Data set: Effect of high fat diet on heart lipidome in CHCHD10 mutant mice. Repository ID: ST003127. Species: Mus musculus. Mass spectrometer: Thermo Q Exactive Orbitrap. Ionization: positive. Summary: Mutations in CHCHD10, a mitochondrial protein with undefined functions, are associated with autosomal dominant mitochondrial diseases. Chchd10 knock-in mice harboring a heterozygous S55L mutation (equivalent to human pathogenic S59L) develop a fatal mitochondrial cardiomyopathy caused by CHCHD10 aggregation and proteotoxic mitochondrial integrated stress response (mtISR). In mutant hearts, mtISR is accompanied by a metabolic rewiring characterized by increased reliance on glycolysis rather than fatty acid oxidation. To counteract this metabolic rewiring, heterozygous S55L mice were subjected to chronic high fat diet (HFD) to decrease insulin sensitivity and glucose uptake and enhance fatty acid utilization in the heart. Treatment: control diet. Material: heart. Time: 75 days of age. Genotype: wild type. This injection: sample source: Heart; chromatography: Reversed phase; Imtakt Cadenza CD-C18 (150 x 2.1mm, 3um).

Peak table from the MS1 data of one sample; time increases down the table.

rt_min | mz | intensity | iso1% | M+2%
5.39 | 1137.6825 | 6.4e5 | - | -
5.39 | 571.2589 | 3.2e5 | - | -
5.41 | 1027.5754 | 2.3e6 | 79 | -
5.41 | 492.3670 | 1.5e6 | 34 | -
5.41 | 540.2480 | 1.3e6 | - | -
5.41 | 1021.6219 | 9.4e5 | 61 | -
5.41 | 366.3356 | 9.4e5 | 39 | -
5.41 | 1049.5572 | 9.4e5 | 56 | -
5.41 | 1092.6070 | 8.6e5 | - | -
5.41 | 622.4515 | 8.6e5 | - | -
5.41 | 1043.6047 | 7.5e5 | - | -
5.41 | 1072.6376 | 4.6e5 | - | -
5.41 | 632.3313 | 4.2e5 | - | -
5.41 | 1117.6184 | 3.7e5 | - | -
5.41 | 1071.5390 | 3.2e5 | - | -
5.43 | 524.2736 | 4.5e6 | 27 | -
5.43 | 361.2727 | 3.3e6 | 24 | -
5.43 | 572.3333 | 2.6e6 | 30 | -
5.43 | 452.2759 | 1.7e6 | 25 | -
5.43 | 536.4150 | 1.3e6 | 28 | -
5.43 | 1003.5757 | 7.9e5 | 70 | -
5.43 | 546.2563 | 5.9e5 | 43 | -
5.45 | 554.2866 | 5.2e6 | - | -
5.45 | 576.2688 | 6.9e5 | - | -
5.45 | 1025.5575 | 3.1e5 | - | -
5.47 | 578.4253 | 6.7e5 | 23 | -
5.47 | 326.3773 | 3.7e5 | - | -
5.51 | 282.2784 | 5.8e6 | 21 | -
5.51 | 300.2890 | 3.5e6 | 20 | -
5.51 | 555.2907 | 1.7e6 | 25 | -
5.51 | 655.3153 | 5.8e5 | - | -
5.51 | 281.2945 | 4.2e5 | - | -
5.51 | 788.6127 | 4.1e5 | - | -
5.51 | 492.3878 | 3.4e5 | - | -
5.53 | 502.3275 | 1.1e6 | 48 | -
5.53 | 786.5977 | 1.1e6 | - | -
5.53 | 806.5669 | 8.1e5 | - | -
5.53 | 573.3025 | 5.8e5 | 27 | -
5.53 | 534.3982 | 5.4e5 | - | -
5.53 | 457.3516 | 3.9e5 | - | -
